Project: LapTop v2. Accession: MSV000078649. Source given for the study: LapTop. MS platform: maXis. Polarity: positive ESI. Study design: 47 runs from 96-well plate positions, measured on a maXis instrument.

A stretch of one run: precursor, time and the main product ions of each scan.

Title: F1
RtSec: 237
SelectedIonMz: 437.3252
peakList:
- [147.118, 202]
- [163.112, 169]
- [177.091, 182]
- [287.184, 154]
- [295.151, 161]
- [419.278, 319]
- [420.251, 161]
- [420.280, 261]
- [435.235, 999]
- [435.269, 697]

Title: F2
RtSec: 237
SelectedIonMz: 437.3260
peakList:
- [109.062, 301]
- [167.072, 301]
- [185.120, 301]
- [235.092, 288]
- [295.153, 319]
- [417.242, 270]
- [419.268, 389]
- [420.279, 245]
- [435.239, 999]
- [435.264, 810]

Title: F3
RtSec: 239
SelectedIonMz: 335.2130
peakList:
- [115.056, 562]
- [118.075, 569]
- [132.057, 479]
- [137.055, 402]
- [167.070, 541]
- [181.057, 603]
- [205.086, 409]
- [234.074, 395]
- [333.170, 999]
- [333.217, 520]

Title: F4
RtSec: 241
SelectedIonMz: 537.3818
peakList:
- [167.070, 174]
- [244.067, 167]
- [307.188, 190]
- [309.167, 169]
- [349.206, 165]
- [419.245, 264]
- [517.303, 227]
- [520.327, 230]
- [534.256, 230]
- [535.320, 999]

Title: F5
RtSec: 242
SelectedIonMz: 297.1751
peakList:
- [152.062, 659]
- [165.070, 999]
- [181.064, 589]
- [189.070, 696]
- [190.078, 467]
- [191.084, 536]
- [194.073, 698]
- [211.075, 734]
- [219.081, 946]
- [237.091, 829]

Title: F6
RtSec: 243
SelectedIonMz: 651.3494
peakList:
- [193.117, 195]
- [195.121, 210]
- [233.110, 189]
- [325.145, 278]
- [335.181, 243]
- [337.140, 999]
- [338.146, 272]
- [339.159, 187]
- [631.347, 197]
- [649.330, 210]

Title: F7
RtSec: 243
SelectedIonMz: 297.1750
peakList:
- [152.062, 626]
- [165.071, 878]
- [178.076, 598]
- [189.067, 568]
- [190.078, 723]
- [191.086, 784]
- [195.078, 544]
- [197.056, 554]
- [219.082, 999]
- [237.088, 742]

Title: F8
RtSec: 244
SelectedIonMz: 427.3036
peakList:
- [103.056, 475]
- [154.970, 540]
- [167.068, 588]
- [245.111, 717]
- [245.146, 524]
- [251.162, 508]
- [310.175, 580]
- [351.216, 798]
- [366.282, 475]
- [425.218, 999]

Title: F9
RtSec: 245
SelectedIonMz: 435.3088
peakList:
- [111.081, 605]
- [121.063, 381]
- [157.106, 423]
- [251.128, 398]
- [251.167, 559]
- [335.185, 522]
- [377.224, 402]
- [417.258, 410]
- [419.274, 526]
- [433.258, 999]

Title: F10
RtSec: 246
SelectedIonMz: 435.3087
peakList:
- [157.100, 488]
- [185.130, 540]
- [281.134, 505]
- [335.182, 906]
- [377.227, 534]
- [417.224, 534]
- [417.262, 924]
- [419.272, 999]
- [433.234, 575]
- [433.249, 494]

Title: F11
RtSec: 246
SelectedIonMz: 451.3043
peakList:
- [251.121, 174]
- [335.182, 999]
- [336.187, 355]
- [349.197, 185]
- [377.195, 210]
- [378.199, 165]
- [393.219, 190]
- [394.229, 126]
- [433.252, 206]
- [449.250, 433]

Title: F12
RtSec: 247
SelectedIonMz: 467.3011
peakList:
- [149.098, 189]
- [207.097, 224]
- [233.111, 226]
- [251.123, 709]
- [252.129, 298]
- [259.129, 186]
- [265.145, 410]
- [275.065, 155]
- [293.131, 165]
- [465.277, 999]

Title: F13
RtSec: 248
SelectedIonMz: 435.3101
peakList:
- [121.095, 475]
- [251.126, 603]
- [319.151, 569]
- [335.186, 727]
- [377.231, 519]
- [417.260, 771]
- [419.262, 495]
- [419.286, 455]
- [433.215, 673]
- [433.256, 999]

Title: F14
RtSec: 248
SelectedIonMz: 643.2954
peakList:
- [129.072, 229]
- [137.060, 240]
- [155.073, 195]
- [167.070, 735]
- [173.059, 477]
- [180.078, 211]
- [181.049, 843]
- [191.071, 999]
- [193.086, 213]
- [417.154, 273]

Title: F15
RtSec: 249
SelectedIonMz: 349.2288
peakList:
- [95.098, 838]
- [102.133, 886]
- [104.059, 886]
- [111.079, 902]
- [117.941, 999]
- [142.990, 951]
- [159.119, 935]
- [171.101, 870]
- [184.033, 854]
- [299.107, 854]

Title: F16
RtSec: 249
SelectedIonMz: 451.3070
peakList:
- [251.127, 299]
- [252.134, 128]
- [305.172, 179]
- [309.168, 283]
- [310.166, 142]
- [333.165, 148]
- [335.185, 999]
- [377.195, 155]
- [433.260, 165]
- [449.254, 336]

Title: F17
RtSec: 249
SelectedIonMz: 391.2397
peakList:
- [118.040, 467]
- [137.022, 524]
- [147.056, 491]
- [183.109, 467]
- [207.136, 524]
- [218.101, 458]
- [235.134, 819]
- [373.199, 737]
- [389.194, 598]
- [389.240, 999]

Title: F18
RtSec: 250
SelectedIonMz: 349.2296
peakList:
- [103.059, 680]
- [144.069, 577]
- [149.100, 566]
- [159.112, 566]
- [160.988, 659]
- [177.012, 598]
- [232.959, 618]
- [325.158, 566]
- [334.174, 577]
- [347.177, 999]

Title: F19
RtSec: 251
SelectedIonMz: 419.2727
peakList:
- [111.077, 219]
- [157.084, 211]
- [167.070, 253]
- [181.053, 208]
- [207.141, 213]
- [213.110, 243]
- [227.128, 999]
- [231.122, 264]
- [245.144, 230]
- [261.113, 226]

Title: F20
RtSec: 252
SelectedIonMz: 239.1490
peakList:
- [54.908, 31]
- [101.852, 33]
- [104.862, 34]
- [105.033, 999]
- [106.039, 157]
- [109.032, 43]
- [115.052, 32]
- [141.983, 35]
- [145.063, 33]
- [163.075, 245]

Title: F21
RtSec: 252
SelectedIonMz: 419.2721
peakList:
- [125.096, 408]
- [157.086, 477]
- [171.102, 864]
- [181.045, 417]
- [213.111, 940]
- [227.128, 999]
- [231.124, 536]
- [245.138, 371]
- [261.110, 417]
- [383.205, 480]

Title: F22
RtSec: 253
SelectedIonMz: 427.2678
peakList:
- [171.100, 721]
- [209.055, 579]
- [211.096, 532]
- [217.141, 426]
- [227.127, 497]
- [261.110, 426]
- [267.119, 999]
- [413.208, 426]
- [425.202, 532]
- [425.245, 449]

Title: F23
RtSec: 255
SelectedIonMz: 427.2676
peakList:
- [137.090, 547]
- [161.137, 613]
- [171.098, 867]
- [179.118, 566]
- [193.100, 566]
- [211.094, 999]
- [211.124, 547]
- [212.067, 537]
- [261.107, 613]
- [425.246, 858]

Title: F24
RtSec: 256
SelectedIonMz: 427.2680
peakList:
- [133.101, 370]
- [175.038, 382]
- [197.017, 263]
- [209.043, 243]
- [223.125, 329]
- [229.169, 337]
- [259.141, 259]
- [285.139, 247]
- [425.211, 275]
- [425.244, 999]

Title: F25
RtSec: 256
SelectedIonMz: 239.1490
peakList:
- [105.013, 62]
- [105.034, 999]
- [105.069, 75]
- [106.035, 118]
- [110.073, 60]
- [163.073, 230]
- [167.075, 69]
- [167.109, 58]
- [174.134, 69]
- [231.063, 56]

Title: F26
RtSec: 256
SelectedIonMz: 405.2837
peakList:
- [97.099, 304]
- [107.086, 565]
- [125.094, 698]
- [153.090, 351]
- [171.100, 857]
- [217.143, 706]
- [227.128, 999]
- [245.136, 799]
- [369.223, 315]
- [387.238, 414]

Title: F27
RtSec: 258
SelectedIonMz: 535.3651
peakList:
- [163.080, 376]
- [309.163, 411]
- [319.157, 384]
- [335.184, 357]
- [419.235, 396]
- [477.265, 415]
- [477.302, 435]
- [517.309, 521]
- [519.326, 396]
- [533.306, 999]

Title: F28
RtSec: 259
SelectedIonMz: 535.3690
peakList:
- [231.169, 199]
- [309.159, 227]
- [377.121, 195]
- [421.258, 333]
- [461.252, 220]
- [477.285, 195]
- [517.313, 462]
- [518.316, 239]
- [519.331, 227]
- [533.301, 999]

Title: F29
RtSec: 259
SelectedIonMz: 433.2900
peakList:
- [135.079, 389]
- [151.036, 493]
- [153.087, 396]
- [180.077, 999]
- [181.047, 739]
- [195.095, 474]
- [208.072, 610]
- [331.193, 538]
- [415.216, 493]
- [419.249, 448]

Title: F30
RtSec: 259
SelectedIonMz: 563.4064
peakList:
- [261.110, 419]
- [332.230, 433]
- [337.235, 447]
- [363.223, 462]
- [379.203, 395]
- [387.215, 524]
- [447.272, 671]
- [449.279, 528]
- [477.278, 390]
- [561.335, 999]

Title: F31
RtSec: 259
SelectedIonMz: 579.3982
peakList:
- [249.148, 246]
- [251.129, 231]
- [277.144, 212]
- [381.218, 306]
- [421.259, 297]
- [435.233, 227]
- [437.251, 207]
- [461.244, 269]
- [463.261, 368]
- [577.334, 999]

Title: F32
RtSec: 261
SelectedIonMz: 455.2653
peakList:
- [171.102, 430]
- [211.094, 868]
- [212.101, 140]
- [227.055, 157]
- [245.138, 525]
- [267.120, 999]
- [267.165, 149]
- [268.124, 177]
- [285.136, 155]
- [453.291, 155]

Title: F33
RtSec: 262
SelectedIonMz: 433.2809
peakList:
- [97.102, 188]
- [107.085, 235]
- [125.097, 457]
- [171.100, 725]
- [189.111, 123]
- [227.127, 665]
- [228.128, 153]
- [245.138, 999]
- [246.140, 210]
- [431.233, 117]

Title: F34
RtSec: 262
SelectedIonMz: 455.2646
peakList:
- [107.085, 407]
- [125.098, 458]
- [149.100, 370]
- [211.095, 930]
- [245.139, 490]
- [267.121, 999]
- [267.152, 347]
- [271.138, 310]
- [452.253, 351]
- [453.263, 712]

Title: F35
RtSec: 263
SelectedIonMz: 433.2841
peakList:
- [97.102, 104]
- [107.084, 199]
- [125.094, 285]
- [171.102, 809]
- [227.128, 999]
- [228.128, 145]
- [245.139, 459]
- [246.143, 86]
- [397.220, 147]
- [415.228, 134]

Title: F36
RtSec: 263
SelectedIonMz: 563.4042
peakList:
- [149.098, 212]
- [155.106, 217]
- [163.071, 246]
- [207.095, 244]
- [263.159, 268]
- [363.211, 228]
- [377.232, 204]
- [421.265, 214]
- [543.322, 233]
- [561.334, 999]

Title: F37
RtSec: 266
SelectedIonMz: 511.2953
peakList:
- [125.098, 332]
- [171.098, 306]
- [191.114, 344]
- [205.154, 365]
- [207.147, 399]
- [239.130, 424]
- [267.120, 999]
- [323.149, 315]
- [435.266, 525]
- [509.306, 508]

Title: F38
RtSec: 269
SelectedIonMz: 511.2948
peakList:
- [125.088, 468]
- [143.111, 507]
- [149.093, 468]
- [183.112, 602]
- [184.072, 507]
- [198.118, 476]
- [207.129, 626]
- [267.116, 539]
- [435.268, 476]
- [509.308, 999]

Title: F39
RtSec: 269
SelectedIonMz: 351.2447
peakList:
- [123.044, 526]
- [133.104, 621]
- [136.080, 547]
- [195.107, 526]
- [201.175, 599]
- [223.137, 547]
- [251.098, 526]
- [289.166, 599]
- [333.234, 641]
- [349.200, 999]

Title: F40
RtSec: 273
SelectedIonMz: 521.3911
peakList:
- [125.097, 292]
- [175.109, 167]
- [231.175, 155]
- [249.142, 192]
- [251.166, 169]
- [375.240, 163]
- [501.310, 194]
- [503.332, 184]
- [519.246, 155]
- [519.324, 999]

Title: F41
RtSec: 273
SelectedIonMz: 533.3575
peakList:
- [105.071, 422]
- [191.105, 451]
- [261.111, 808]
- [277.173, 483]
- [291.161, 382]
- [335.186, 520]
- [475.267, 394]
- [477.284, 532]
- [517.311, 495]
- [531.291, 999]

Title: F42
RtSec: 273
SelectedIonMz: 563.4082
peakList:
- [251.122, 393]
- [309.168, 277]
- [335.186, 355]
- [365.227, 309]
- [447.273, 485]
- [447.340, 295]
- [449.286, 497]
- [505.314, 271]
- [547.360, 479]
- [561.340, 999]

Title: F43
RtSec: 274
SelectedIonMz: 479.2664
peakList:
- [149.097, 437]
- [153.087, 541]
- [167.065, 645]
- [199.108, 541]
- [233.084, 416]
- [237.121, 430]
- [267.155, 527]
- [476.272, 610]
- [477.278, 999]
- [477.320, 437]

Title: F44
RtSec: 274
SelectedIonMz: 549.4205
peakList:
- [127.071, 172]
- [135.114, 168]
- [281.172, 216]
- [291.155, 172]
- [335.182, 999]
- [336.189, 194]
- [339.133, 172]
- [349.198, 226]
- [547.285, 321]
- [547.358, 777]

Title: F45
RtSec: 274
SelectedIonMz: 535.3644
peakList:
- [251.126, 471]
- [267.159, 387]
- [307.186, 411]
- [335.184, 480]
- [393.222, 382]
- [419.240, 943]
- [420.244, 358]
- [477.280, 408]
- [478.289, 368]
- [533.302, 999]

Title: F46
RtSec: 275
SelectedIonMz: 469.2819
peakList:
- [123.053, 533]
- [123.082, 533]
- [137.095, 571]
- [179.112, 523]
- [221.149, 780]
- [261.105, 999]
- [283.148, 904]
- [288.092, 552]
- [455.235, 675]
- [467.303, 599]

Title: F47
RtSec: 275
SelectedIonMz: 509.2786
peakList:
- [119.084, 614]
- [123.078, 496]
- [173.132, 588]
- [210.080, 385]
- [266.181, 444]
- [307.148, 398]
- [489.291, 451]
- [506.263, 594]
- [506.318, 999]
- [507.282, 490]

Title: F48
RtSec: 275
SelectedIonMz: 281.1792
peakList:
- [152.065, 359]
- [153.070, 324]
- [165.068, 693]
- [168.058, 460]
- [178.078, 402]
- [181.065, 804]
- [197.060, 531]
- [207.081, 316]
- [211.076, 999]
- [225.090, 387]

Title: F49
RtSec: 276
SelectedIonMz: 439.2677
peakList:
- [109.879, 376]
- [110.033, 370]
- [120.080, 359]
- [180.084, 423]
- [201.064, 376]
- [251.127, 494]
- [275.171, 488]
- [276.132, 382]
- [436.273, 999]
- [437.276, 870]

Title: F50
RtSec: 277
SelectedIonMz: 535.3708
peakList:
- [184.075, 685]
- [249.146, 305]
- [335.180, 312]
- [393.225, 401]
- [394.234, 341]
- [419.239, 999]
- [420.246, 250]
- [477.284, 305]
- [517.306, 339]
- [533.306, 649]

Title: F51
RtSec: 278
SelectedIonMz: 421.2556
peakList:
- [105.072, 132]
- [150.110, 99]
- [165.129, 104]
- [183.128, 102]
- [233.115, 146]
- [279.024, 97]
- [303.163, 115]
- [401.228, 146]
- [419.241, 999]
- [421.256, 245]

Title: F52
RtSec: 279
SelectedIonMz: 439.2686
peakList:
- [107.082, 703]
- [122.073, 472]
- [149.092, 607]
- [163.108, 519]
- [193.101, 463]
- [227.061, 647]
- [251.126, 647]
- [303.134, 463]
- [436.274, 695]
- [437.277, 999]

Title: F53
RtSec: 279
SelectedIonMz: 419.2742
peakList:
- [101.061, 364]
- [171.108, 548]
- [227.130, 396]
- [228.131, 423]
- [233.113, 999]
- [245.136, 358]
- [246.142, 391]
- [307.119, 326]
- [399.220, 461]
- [417.264, 423]

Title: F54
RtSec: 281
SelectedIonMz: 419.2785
peakList:
- [109.105, 999]
- [171.101, 691]
- [172.104, 717]
- [197.143, 734]
- [209.041, 640]
- [211.100, 691]
- [235.135, 649]
- [238.129, 589]
- [361.238, 700]
- [417.227, 751]

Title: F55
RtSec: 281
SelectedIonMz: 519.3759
peakList:
- [131.086, 260]
- [161.097, 256]
- [191.109, 394]
- [403.216, 440]
- [431.282, 474]
- [459.274, 293]
- [501.322, 284]
- [502.320, 296]
- [503.327, 416]
- [517.308, 999]

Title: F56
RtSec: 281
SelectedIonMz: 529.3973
peakList:
- [107.048, 618]
- [107.082, 900]
- [109.059, 755]
- [163.110, 999]
- [261.104, 877]
- [293.171, 991]
- [331.164, 610]
- [391.207, 725]
- [415.196, 626]
- [434.235, 641]

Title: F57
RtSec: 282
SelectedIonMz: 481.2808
peakList:
- [119.087, 999]
- [137.056, 510]
- [147.118, 478]
- [165.089, 500]
- [195.046, 345]
- [207.136, 340]
- [229.070, 329]
- [303.205, 324]
- [479.296, 526]
- [479.327, 356]

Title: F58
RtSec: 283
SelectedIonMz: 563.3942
peakList:
- [161.092, 246]
- [193.118, 194]
- [251.133, 181]
- [363.208, 256]
- [371.148, 186]
- [445.253, 198]
- [447.267, 371]
- [449.291, 241]
- [503.289, 175]
- [561.337, 999]

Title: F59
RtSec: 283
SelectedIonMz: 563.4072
peakList:
- [109.063, 195]
- [163.113, 231]
- [193.124, 224]
- [363.215, 250]
- [445.253, 487]
- [447.272, 646]
- [447.321, 233]
- [505.311, 326]
- [545.351, 299]
- [561.335, 999]

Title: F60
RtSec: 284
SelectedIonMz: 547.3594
peakList:
- [157.087, 191]
- [159.079, 203]
- [167.106, 181]
- [171.100, 207]
- [245.138, 220]
- [291.127, 213]
- [473.203, 210]
- [531.310, 201]
- [545.347, 344]
- [547.357, 999]
